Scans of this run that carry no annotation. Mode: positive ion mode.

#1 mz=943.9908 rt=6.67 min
347.191 | 6.3; 480.477 | 6.0; 534.741 | 6.2; 748.235 | 8.3; 925.521 | 7.1; 939.581 | 22.6; 940.589 | 44.7; 941.595 | 39.5; 941.668 | 10.5; 943.994 | 100.0

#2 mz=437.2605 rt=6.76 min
171.137 | 37.0; 194.048 | 28.1; 202.081 | 22.6; 233.068 | 22.8; 277.097 | 23.0; 421.357 | 55.5; 434.259 | 39.8; 434.755 | 58.7; 435.712 | 22.8; 437.263 | 100.0

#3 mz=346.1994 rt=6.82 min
171.138 | 42.5; 172.142 | 6.9; 189.039 | 4.9; 219.055 | 5.9; 220.095 | 5.3; 263.082 | 11.5; 274.145 | 6.3; 283.155 | 5.3; 307.103 | 12.7; 346.200 | 100.0

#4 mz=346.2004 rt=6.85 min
111.111 | 7.9; 171.135 | 21.9; 215.110 | 7.7; 219.058 | 7.4; 233.070 | 8.7; 259.096 | 7.5; 283.150 | 9.3; 289.120 | 9.0; 307.108 | 11.6; 346.201 | 100.0

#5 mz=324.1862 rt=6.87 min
171.139 | 61.5; 172.140 | 10.5; 181.040 | 8.9; 189.040 | 11.9; 194.938 | 8.6; 241.115 | 11.9; 264.097 | 12.3; 267.270 | 9.1; 307.113 | 12.5; 324.187 | 100.0

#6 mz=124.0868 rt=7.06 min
123.095 | 23.9; 124.039 | 15.3; 124.087 | 100.0; 124.116 | 16.9

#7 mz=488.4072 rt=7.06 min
128.080 | 73.5; 133.084 | 98.0; 139.081 | 100.0; 252.863 | 78.4; 301.274 | 62.7; 414.825 | 79.4; 424.018 | 67.7; 465.229 | 64.7; 470.242 | 73.5; 477.988 | 67.7

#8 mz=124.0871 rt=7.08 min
123.056 | 20.9; 124.038 | 37.1; 124.089 | 100.0

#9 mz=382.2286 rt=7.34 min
171.138 | 27.1; 172.146 | 6.7; 199.168 | 20.4; 219.058 | 5.6; 237.065 | 5.1; 263.079 | 8.9; 305.159 | 5.3; 307.099 | 10.3; 351.133 | 16.2; 382.231 | 100.0

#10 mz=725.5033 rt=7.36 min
133.086 | 7.0; 145.088 | 3.2; 171.137 | 67.5; 172.141 | 9.6; 189.112 | 3.7; 199.169 | 100.0; 200.173 | 11.5; 382.227 | 3.5; 443.345 | 2.2; 725.506 | 19.4

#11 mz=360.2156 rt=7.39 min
154.130 | 13.5; 174.085 | 14.5; 189.040 | 13.5; 200.173 | 12.0; 201.048 | 12.3; 261.137 | 14.7; 307.107 | 42.6; 333.124 | 12.4; 340.866 | 14.2; 360.214 | 100.0

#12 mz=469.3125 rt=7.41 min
200.174 | 35.3; 257.076 | 25.7; 283.278 | 45.2; 291.043 | 25.7; 341.304 | 26.0; 410.226 | 30.1; 452.360 | 25.3; 467.256 | 47.6; 467.332 | 37.7; 469.314 | 100.0

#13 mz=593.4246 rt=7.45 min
171.137 | 64.3; 199.168 | 100.0; 200.169 | 8.2; 215.962 | 5.9; 223.159 | 6.6; 271.187 | 5.8; 309.280 | 12.0; 317.236 | 8.1; 334.227 | 7.8; 552.654 | 7.2

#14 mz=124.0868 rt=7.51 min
123.092 | 11.1; 124.038 | 16.5; 124.089 | 100.0; 124.164 | 3.6

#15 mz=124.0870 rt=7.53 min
124.089 | 100.0; 124.173 | 3.0; 124.364 | 11.0

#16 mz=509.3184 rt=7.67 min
155.140 | 13.5; 199.173 | 16.3; 320.825 | 16.0; 348.903 | 12.7; 362.988 | 16.5; 433.252 | 17.3; 444.262 | 13.2; 498.496 | 12.9; 506.326 | 27.3; 509.324 | 100.0

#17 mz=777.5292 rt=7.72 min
101.059 | 3.0; 203.022 | 2.7; 481.246 | 2.6; 493.266 | 3.3; 562.726 | 3.5; 747.489 | 2.6; 757.547 | 3.1; 775.004 | 3.6; 775.510 | 4.8; 777.531 | 100.0

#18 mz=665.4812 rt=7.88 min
145.086 | 3.3; 177.113 | 2.3; 199.169 | 100.0; 200.172 | 15.7; 311.291 | 7.1; 361.245 | 3.5; 515.389 | 2.8; 662.491 | 13.9; 663.478 | 3.9; 665.482 | 4.4

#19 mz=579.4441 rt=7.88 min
97.103 | 3.9; 297.283 | 5.6; 311.293 | 100.0; 312.297 | 17.3; 352.232 | 4.3; 355.329 | 3.9; 429.354 | 7.0; 473.382 | 5.2; 540.986 | 3.1; 579.445 | 12.8

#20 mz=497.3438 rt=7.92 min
133.085 | 9.7; 137.058 | 9.7; 162.912 | 11.8; 171.066 | 11.3; 189.080 | 11.0; 286.191 | 7.9; 355.337 | 8.1; 385.240 | 11.1; 480.445 | 10.1; 497.343 | 100.0

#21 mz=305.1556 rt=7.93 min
185.885 | 11.6; 205.191 | 12.5; 247.876 | 12.7; 265.895 | 11.4; 269.226 | 7.4; 283.901 | 3.6; 285.274 | 5.5; 290.276 | 2.6; 303.185 | 5.4; 305.157 | 100.0

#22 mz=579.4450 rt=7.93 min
89.059 | 5.9; 171.144 | 4.5; 189.045 | 4.9; 199.169 | 100.0; 200.172 | 9.8; 311.297 | 31.5; 317.231 | 7.8; 365.815 | 5.0; 471.371 | 5.5; 551.393 | 6.0

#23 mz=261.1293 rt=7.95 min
95.105 | 1.7; 226.124 | 11.5; 238.913 | 6.7; 247.957 | 10.3; 261.130 | 100.0

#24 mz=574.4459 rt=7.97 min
121.105 | 3.3; 122.109 | 3.4; 199.169 | 5.8; 258.169 | 27.4; 259.171 | 5.1; 402.329 | 14.7; 403.343 | 8.3; 571.428 | 6.8; 572.421 | 3.1; 574.446 | 100.0

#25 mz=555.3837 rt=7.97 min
95.088 | 3.9; 184.894 | 1.9; 199.180 | 2.7; 303.016 | 2.0; 313.218 | 2.0; 423.791 | 1.9; 538.485 | 2.5; 538.998 | 1.9; 539.498 | 1.9; 555.386 | 100.0

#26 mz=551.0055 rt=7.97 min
115.964 | 42.6; 147.080 | 57.4; 172.142 | 38.1; 283.262 | 38.6; 311.293 | 68.6; 441.531 | 52.5; 527.996 | 100.0; 528.998 | 41.3; 537.003 | 67.7; 537.993 | 47.5

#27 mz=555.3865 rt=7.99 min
221.004 | 5.6; 282.243 | 5.5; 309.234 | 4.5; 316.930 | 5.5; 401.743 | 4.9; 506.972 | 4.6; 529.482 | 4.7; 542.272 | 7.3; 553.373 | 7.2; 555.387 | 100.0

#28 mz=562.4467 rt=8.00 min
107.085 | 11.1; 180.961 | 11.4; 314.233 | 46.0; 315.240 | 14.3; 323.296 | 11.1; 334.271 | 21.2; 344.244 | 16.7; 370.297 | 11.1; 559.360 | 14.4; 562.449 | 100.0

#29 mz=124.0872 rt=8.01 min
104.975 | 3.7; 124.087 | 100.0

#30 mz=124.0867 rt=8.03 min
123.091 | 19.5; 124.035 | 10.9; 124.087 | 100.0

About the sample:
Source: Homo sapiens
Instrument: maXis
This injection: extract: ethanol-water 1:1; material: facial skin swab; method: C18 reverse phase, ESI positive, maXis; clinical group: healthy
Dataset: Shiseido skin samples
